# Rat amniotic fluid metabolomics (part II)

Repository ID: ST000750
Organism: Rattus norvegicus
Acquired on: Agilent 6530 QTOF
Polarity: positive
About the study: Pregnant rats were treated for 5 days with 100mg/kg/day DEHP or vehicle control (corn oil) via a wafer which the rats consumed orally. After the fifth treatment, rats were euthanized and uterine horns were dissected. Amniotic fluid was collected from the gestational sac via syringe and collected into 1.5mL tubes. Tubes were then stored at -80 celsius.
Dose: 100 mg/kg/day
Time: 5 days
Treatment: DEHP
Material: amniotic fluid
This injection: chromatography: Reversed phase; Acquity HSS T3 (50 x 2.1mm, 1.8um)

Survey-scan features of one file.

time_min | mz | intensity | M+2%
0.49 | 110.009 | 8.5e5 | 14
0.49 | 151.036 | 3.9e5 | 14
0.50 | 223.990 | 5.3e4 | -
0.50 | 224.991 | 1.7e4 | -
0.50 | 225.988 | 1.7e4 | -
0.51 | 147.113 | 6.2e5 | 1
0.51 | 146.165 | 1.7e5 | -
0.51 | 130.086 | 1.3e5 | -
0.51 | 203.223 | 5.1e4 | -
0.51 | 133.097 | 4.7e4 | -
0.51 | 116.071 | 1.9e4 | -
0.51 | 84.081 | 1.4e4 | -
0.52 | 215.088 | 1.9e4 | -
0.53 | 272.945 | 1.8e4 | -
0.53 | 509.020 | 1.3e4 | -
0.54 | 327.052 | 1.2e5 | -
0.54 | 169.094 | 9.6e4 | -
0.54 | 531.014 | 4.2e4 | -
0.54 | 463.027 | 3.5e4 | -
0.54 | 395.039 | 2.9e4 | -
0.54 | 599.002 | 2.2e4 | -
0.54 | 666.988 | 2.0e4 | -
0.54 | 177.060 | 1.3e4 | -
0.54 | 226.952 | 3.9e5 | 1
0.54 | 90.976 | 1.6e5 | -
0.54 | 158.963 | 1.2e5 | -
0.54 | 430.915 | 7.3e4 | -
0.54 | 362.927 | 6.3e4 | -
0.54 | 498.902 | 4.1e4 | -
0.54 | 259.064 | 3.7e4 | -
0.54 | 566.890 | 3.0e4 | -
0.54 | 242.925 | 3.0e4 | -
0.54 | 702.865 | 2.3e4 | -
0.54 | 634.877 | 2.2e4 | -
0.54 | 294.939 | 2.2e4 | -
0.55 | 191.076 | 1.3e5 | -
0.56 | 216.922 | 1.0e5 | -
0.56 | 427.152 | 6.3e4 | -
0.56 | 218.919 | 3.2e4 | -
0.56 | 359.163 | 2.4e4 | -
0.56 | 495.138 | 1.7e4 | -
0.56 | 573.243 | 1.3e4 | -
0.56 | 595.238 | 1.3e4 | -
0.57 | 527.250 | 2.7e4 | -
0.57 | 208.891 | 1.7e4 | -
0.59 | 206.893 | 2.7e4 | -
0.63 | 61.023 | 4.8e5 | -
0.63 | 121.051 | 5.4e4 | -
0.63 | 306.191 | 2.7e4 | -
0.64 | 249.134 | 9.7e4 | -
0.64 | 257.125 | 7.2e4 | -
0.64 | 320.208 | 4.8e4 | -
0.64 | 132.056 | 5.5e5 | -
0.64 | 154.037 | 9.2e4 | -
0.64 | 136.027 | 2.7e4 | -
0.64 | 90.036 | 2.0e4 | -
0.65 | 160.015 | 4.5e4 | -
0.65 | 283.143 | 4.4e4 | -
0.65 | 276.134 | 1.3e4 | -
0.66 | 289.168 | 2.2e4 | -
0.69 | 146.020 | 1.8e4 | -
0.69 | 249.148 | 1.7e4 | -
0.69 | 301.104 | 1.2e4 | -
0.72 | 215.012 | 1.9e5 | -
0.72 | 236.993 | 6.0e4 | -
0.72 | 175.116 | 5.6e4 | -
0.72 | 147.073 | 3.2e4 | -
0.72 | 451.003 | 1.4e4 | 6
0.74 | 147.106 | 3.1e4 | -
0.74 | 120.068 | 1.4e4 | -
0.76 | 147.109 | 3.0e4 | -
0.79 | 135.006 | 3.1e4 | -
0.80 | 194.023 | 1.8e4 | -
0.80 | 160.131 | 1.3e4 | -
0.82 | 244.090 | 1.4e4 | -
0.84 | 130.050 | 2.4e5 | -
0.84 | 84.044 | 2.2e4 | -
0.84 | 140.067 | 2.2e4 | -
0.86 | 118.085 | 2.0e6 | 1
0.86 | 72.080 | 1.4e6 | -
0.86 | 55.054 | 3.5e4 | -
0.87 | 214.013 | 1.3e4 | -
0.89 | 130.084 | 5.2e4 | -
0.89 | 189.125 | 1.3e4 | -
0.90 | 204.120 | 6.1e4 | 2
0.90 | 148.096 | 2.8e4 | -
0.92 | 455.188 | 7.4e4 | 4
0.92 | 477.169 | 2.4e4 | 5
0.92 | 228.096 | 2.1e4 | -
0.92 | 226.077 | 2.0e4 | -
0.92 | 453.171 | 1.9e4 | -
0.93 | 112.049 | 5.3e4 | -
0.93 | 250.078 | 2.4e4 | -
0.93 | 407.189 | 2.1e4 | 5
0.93 | 192.157 | 1.9e4 | -
0.93 | 385.207 | 1.7e4 | -
0.94 | 158.116 | 3.1e5 | 1
0.94 | 173.040 | 2.8e4 | -
0.94 | 180.098 | 2.7e4 | -
0.94 | 337.208 | 1.7e4 | -
0.94 | 315.227 | 1.3e4 | -
0.96 | 150.056 | 2.4e6 | 5
0.96 | 133.030 | 4.0e5 | -
0.96 | 104.051 | 2.2e5 | 5
0.96 | 172.039 | 3.3e4 | -
0.96 | 56.049 | 2.1e4 | -
0.96 | 102.053 | 1.6e4 | -
0.98 | 174.992 | 1.4e4 | -
0.99 | 166.056 | 2.5e4 | -
0.99 | 280.137 | 1.6e4 | -
0.99 | 123.042 | 1.3e4 | -
0.99 | 137.073 | 1.6e4 | -
0.99 | 147.066 | 1.4e4 | -
1.00 | 154.045 | 2.5e4 | -
1.01 | 215.014 | 6.6e4 | -
1.01 | 254.148 | 2.0e4 | -
1.01 | 318.118 | 1.5e4 | -
1.06 | 137.048 | 3.2e4 | -
1.07 | 159.025 | 2.0e4 | -
1.08 | 123.054 | 2.9e5 | 1
1.17 | 152.031 | 2.1e4 | -
1.18 | 130.049 | 9.8e4 | -
1.19 | 129.051 | 1.2e5 | -
1.19 | 255.133 | 1.9e4 | 4
1.23 | 132.069 | 1.3e4 | -
1.24 | 154.045 | 3.0e4 | -
1.24 | 125.985 | 2.6e4 | -
1.29 | 182.079 | 3.5e6 | 1
1.29 | 165.052 | 5.9e5 | 1
1.29 | 136.073 | 2.6e5 | -
1.29 | 204.061 | 8.1e4 | -
1.29 | 123.042 | 2.7e4 | -
1.29 | 147.041 | 1.8e4 | -
1.29 | 119.047 | 1.4e4 | -
1.29 | 218.136 | 1.3e4 | -
1.31 | 126.064 | 4.2e4 | -
1.31 | 242.112 | 1.8e4 | -
1.33 | 264.094 | 1.7e4 | -
1.33 | 483.219 | 1.3e4 | -
1.39 | 69.070 | 1.6e4 | -
1.40 | 402.127 | 3.0e4 | 12
1.46 | 86.097 | 3.3e6 | -
1.47 | 132.102 | 7.1e6 | -
1.47 | 154.084 | 6.7e4 | -
1.47 | 134.107 | 5.1e4 | -
1.47 | 432.239 | 4.3e4 | -
1.54 | 133.105 | 5.7e5 | -
1.60 | 218.139 | 1.3e4 | -
1.66 | 131.076 | 9.3e4 | -
1.75 | 268.104 | 5.1e4 | -
1.76 | 154.050 | 3.1e4 | -
1.78 | 153.065 | 6.1e4 | -
1.79 | 175.047 | 6.6e4 | -
1.80 | 137.046 | 2.0e4 | -
1.81 | 168.063 | 2.0e4 | -
1.82 | 291.070 | 1.2e4 | -
1.84 | 162.058 | 1.1e6 | 5
1.88 | 294.155 | 2.4e4 | -
1.97 | 141.958 | 1.7e4 | -
2.01 | 279.101 | 1.9e4 | -
2.13 | 247.129 | 4.1e4 | 3
2.16 | 209.092 | 2.9e5 | 2
2.16 | 192.066 | 7.7e4 | 2
2.24 | 173.078 | 1.6e4 | -
2.25 | 367.151 | 4.1e4 | 4
2.32 | 125.986 | 6.2e4 | -
2.34 | 279.101 | 2.4e4 | -
2.35 | 84.960 | 2.2e4 | -
2.42 | 250.003 | 1.3e4 | -
2.45 | 247.093 | 1.9e4 | -
2.46 | 166.052 | 8.4e6 | 1
2.46 | 534.165 | 6.3e4 | 7
2.46 | 103.022 | 1.8e4 | -
2.46 | 578.131 | 1.3e4 | -
2.47 | 120.048 | 1.9e6 | -
2.47 | 188.033 | 1.5e5 | -
2.47 | 149.025 | 8.5e4 | 2
2.47 | 131.015 | 5.3e4 | -
2.47 | 556.147 | 1.7e4 | 10
2.47 | 210.014 | 1.4e4 | -
2.55 | 141.925 | 1.3e4 | -
2.56 | 132.069 | 2.5e4 | -
2.63 | 122.052 | 1.4e5 | -
2.63 | 100.070 | 2.5e4 | -
2.63 | 84.955 | 2.2e4 | -
2.64 | 125.981 | 6.6e4 | -
2.70 | 132.101 | 2.5e4 | -
2.74 | 265.079 | 1.7e4 | -
2.78 | 232.154 | 8.0e4 | 2
2.80 | 311.124 | 2.0e4 | -
2.80 | 141.959 | 1.7e4 | -
3.27 | 220.118 | 1.4e6 | 2
3.27 | 150.050 | 6.2e4 | -
3.28 | 242.100 | 8.3e5 | 2
3.28 | 461.212 | 3.6e5 | 6
3.28 | 477.177 | 1.7e5 | 4
3.28 | 129.537 | 1.1e5 | -
3.28 | 239.092 | 1.0e5 | -
3.28 | 258.067 | 3.6e4 | 4
3.28 | 483.193 | 1.6e4 | -
3.28 | 202.107 | 1.3e4 | -
3.41 | 157.084 | 4.6e4 | 2
3.44 | 146.117 | 1.9e4 | -
3.50 | 226.106 | 1.9e4 | -
3.57 | 205.098 | 2.8e6 | 32
3.57 | 188.071 | 1.2e6 | -
3.57 | 189.070 | 5.0e5 | 1
3.57 | 409.188 | 8.5e4 | 65
3.57 | 207.218 | 5.8e4 | -
3.57 | 132.093 | 1.4e4 | -
3.58 | 227.080 | 8.2e4 | 32
3.58 | 159.092 | 1.8e4 | -
3.58 | 146.061 | 1.4e4 | -
3.59 | 204.123 | 4.1e4 | -
3.63 | 132.102 | 1.3e4 | -
3.65 | 384.115 | 1.2e4 | -
3.71 | 139.073 | 4.0e4 | 2
3.76 | 157.084 | 8.4e4 | 2
3.86 | 220.120 | 2.8e5 | 1
3.86 | 242.102 | 1.5e4 | -
4.14 | 195.113 | 1.4e4 | -
4.30 | 210.044 | 1.4e4 | -
4.33 | 157.084 | 2.1e4 | -
4.37 | 147.058 | 1.5e4 | 4
4.45 | 136.074 | 1.8e5 | 1
4.45 | 114.092 | 9.5e4 | -
4.46 | 249.158 | 2.1e4 | 3
4.47 | 298.098 | 6.2e4 | 6
4.56 | 246.170 | 2.4e4 | -
4.58 | 261.145 | 1.2e5 | 2
4.71 | 210.044 | 2.1e4 | -
4.85 | 183.099 | 1.4e4 | -
5.04 | 295.130 | 6.4e4 | -
5.23 | 263.127 | 2.7e4 | -
5.26 | 201.065 | 3.1e4 | 8
5.30 | 121.051 | 8.9e5 | -
5.30 | 139.062 | 8.7e5 | -
5.31 | 120.054 | 1.2e4 | -
5.31 | 138.062 | 1.3e4 | -
5.65 | 413.144 | 2.5e4 | 4
6.47 | 251.104 | 2.4e4 | -
6.63 | 197.116 | 1.2e5 | 1
8.35 | 497.926 | 1.5e4 | -
8.50 | 234.079 | 3.5e4 | -
8.50 | 183.067 | 1.7e4 | -
8.52 | 329.139 | 4.6e5 | 3
8.52 | 283.134 | 2.1e5 | -
8.52 | 311.128 | 2.0e5 | 4
8.52 | 715.273 | 1.6e5 | 11
8.52 | 285.149 | 1.2e5 | 3
8.52 | 369.131 | 1.1e5 | 4
8.52 | 712.263 | 9.2e4 | -
8.52 | 267.138 | 7.7e4 | 3
8.52 | 366.123 | 6.8e4 | -
8.52 | 539.192 | 6.5e4 | -
8.52 | 343.154 | 4.1e4 | 4
8.52 | 386.636 | 2.9e4 | -
8.52 | 239.143 | 2.9e4 | -
8.52 | 364.176 | 2.6e4 | -
8.52 | 265.123 | 1.5e4 | -
8.52 | 203.079 | 1.8e4 | -
8.53 | 182.565 | 7.2e4 | -
8.53 | 212.084 | 1.6e4 | -
8.54 | 431.102 | 2.0e4 | -
8.54 | 213.565 | 1.3e4 | -
8.92 | 331.155 | 4.0e4 | 4
8.92 | 303.160 | 3.0e4 | -
8.92 | 235.087 | 1.7e4 | -
10.05 | 185.115 | 3.4e4 | -
10.22 | 229.142 | 5.2e4 | -
10.37 | 229.142 | 4.6e4 | -
10.64 | 233.079 | 1.1e5 | 2
10.77 | 211.095 | 1.5e4 | -
11.15 | 217.048 | 3.7e4 | -
13.75 | 225.111 | 1.4e4 | -
14.17 | 241.142 | 2.5e4 | -
14.17 | 209.116 | 1.5e4 | -
14.50 | 268.189 | 3.0e4 | -
14.50 | 236.163 | 2.2e4 | -
14.50 | 214.181 | 1.4e4 | -
14.54 | 399.179 | 1.3e4 | -
14.55 | 261.111 | 2.5e4 | -
14.64 | 213.146 | 3.8e4 | -
14.70 | 238.178 | 2.8e4 | -
15.01 | 245.080 | 1.7e4 | -
15.03 | 172.977 | 2.0e4 | -
15.27 | 158.154 | 1.7e4 | -
15.27 | 180.136 | 1.6e4 | -
15.35 | 301.142 | 2.6e4 | -
15.35 | 279.160 | 2.5e4 | -
15.53 | 167.013 | 2.5e4 | -
15.79 | 174.044 | 1.7e4 | -
15.80 | 331.116 | 1.8e5 | 3
15.80 | 194.558 | 6.0e4 | -
15.80 | 167.028 | 4.1e4 | -
15.80 | 149.023 | 3.5e4 | -
15.80 | 347.082 | 3.3e4 | -
15.80 | 143.107 | 2.5e4 | -
15.85 | 266.173 | 3.4e4 | 4
15.85 | 244.191 | 2.1e4 | 3
15.85 | 226.180 | 1.5e4 | -
16.16 | 282.205 | 1.8e5 | 2
16.16 | 250.179 | 1.0e5 | 2
16.16 | 228.197 | 9.9e4 | 2
16.61 | 329.137 | 1.2e4 | 4
17.03 | 274.275 | 1.7e4 | 3
17.31 | 311.187 | 1.5e4 | 7
17.32 | 333.168 | 3.1e4 | -
17.71 | 230.248 | 1.3e4 | -
17.99 | 239.162 | 6.2e4 | 2
18.16 | 239.162 | 1.8e4 | -
18.19 | 337.105 | 9.6e5 | 3
18.19 | 149.060 | 9.1e4 | -
18.19 | 651.220 | 3.7e4 | 11
18.19 | 197.552 | 2.9e4 | -
18.19 | 177.039 | 1.7e4 | -
18.19 | 399.075 | 1.6e4 | 5
18.20 | 315.124 | 2.0e4 | -
18.26 | 158.998 | 1.4e4 | -
18.30 | 616.177 | 2.2e4 | 10
18.39 | 238.112 | 1.3e4 | -
18.71 | 296.220 | 2.3e4 | -
18.76 | 220.167 | 1.4e4 | -
18.81 | 373.164 | 2.5e4 | -
18.86 | 311.155 | 1.3e4 | -
18.86 | 249.183 | 4.0e4 | -
18.86 | 209.190 | 1.4e4 | -
18.87 | 191.179 | 1.3e4 | -
19.11 | 249.183 | 4.6e4 | 4
19.11 | 191.179 | 1.3e4 | -
19.11 | 209.190 | 1.3e4 | -
19.12 | 311.155 | 1.4e4 | -
19.38 | 331.189 | 1.9e4 | 7
19.55 | 503.336 | 4.7e4 | 6
19.55 | 445.333 | 4.7e4 | 6
19.55 | 565.306 | 1.8e4 | 9
19.62 | 331.189 | 4.6e4 | -
19.62 | 291.196 | 1.6e4 | 11
19.72 | 235.169 | 2.5e4 | 5
19.89 | 481.354 | 3.6e5 | 6
19.89 | 503.336 | 2.2e5 | 6
19.89 | 983.680 | 1.1e5 | 22
19.89 | 565.306 | 9.1e4 | 8
19.89 | 606.332 | 4.6e4 | 10
20.07 | 399.179 | 5.7e4 | 5
20.08 | 249.185 | 1.4e4 | -
20.08 | 400.181 | 1.4e4 | -
20.09 | 365.137 | 4.0e4 | -
20.44 | 126.985 | 2.1e4 | -
20.50 | 365.137 | 2.5e5 | 3
20.50 | 163.076 | 2.2e4 | -
20.55 | 300.290 | 1.4e4 | -
20.57 | 355.227 | 1.3e4 | -
20.59 | 289.155 | 1.4e4 | -
20.67 | 301.142 | 2.3e5 | 2
20.67 | 279.160 | 2.7e4 | -
20.72 | 289.155 | 1.7e4 | -
20.76 | 335.126 | 1.1e5 | 3
20.84 | 301.142 | 2.7e5 | 3
20.84 | 279.160 | 2.7e4 | -
20.84 | 205.086 | 1.6e4 | -
21.13 | 293.208 | 1.4e4 | -
21.26 | 372.347 | 2.5e4 | 5
21.37 | 269.209 | 7.3e4 | -
21.37 | 295.224 | 1.4e4 | 13
21.43 | 421.233 | 1.3e4 | 8
21.45 | 116.986 | 1.4e4 | -
21.49 | 313.235 | 1.8e4 | -
21.52 | 315.193 | 1.8e4 | -
21.57 | 468.309 | 9.5e4 | 4
21.57 | 253.632 | 8.1e4 | -
21.57 | 490.291 | 5.6e4 | -
21.63 | 167.013 | 3.3e4 | -
21.64 | 84.960 | 1.6e5 | -
21.65 | 494.325 | 2.3e4 | 6
21.66 | 125.987 | 4.8e5 | -
21.66 | 266.640 | 2.2e4 | -
21.71 | 309.204 | 1.4e6 | 2
21.71 | 199.169 | 8.5e4 | 2
21.71 | 111.117 | 7.1e4 | -
21.71 | 371.176 | 4.3e4 | -
21.71 | 595.419 | 3.1e4 | 8
21.71 | 183.602 | 2.4e4 | -
21.71 | 215.059 | 2.1e4 | -
21.71 | 287.222 | 1.7e4 | -
21.71 | 69.070 | 1.5e4 | -
21.72 | 256.086 | 2.1e4 | -
21.72 | 304.248 | 1.4e4 | -
21.72 | 332.280 | 1.3e4 | -
21.76 | 280.159 | 3.5e4 | -
21.77 | 400.379 | 3.9e4 | 5
21.77 | 542.324 | 2.3e4 | 7
21.77 | 290.640 | 2.3e4 | -
21.77 | 239.133 | 1.4e4 | -
21.77 | 564.306 | 1.3e4 | 10
21.77 | 339.160 | 1.2e4 | -
21.78 | 540.307 | 1.9e4 | -
21.78 | 278.640 | 3.5e4 | -
21.78 | 518.324 | 3.4e4 | 5
21.83 | 494.325 | 1.8e5 | 5
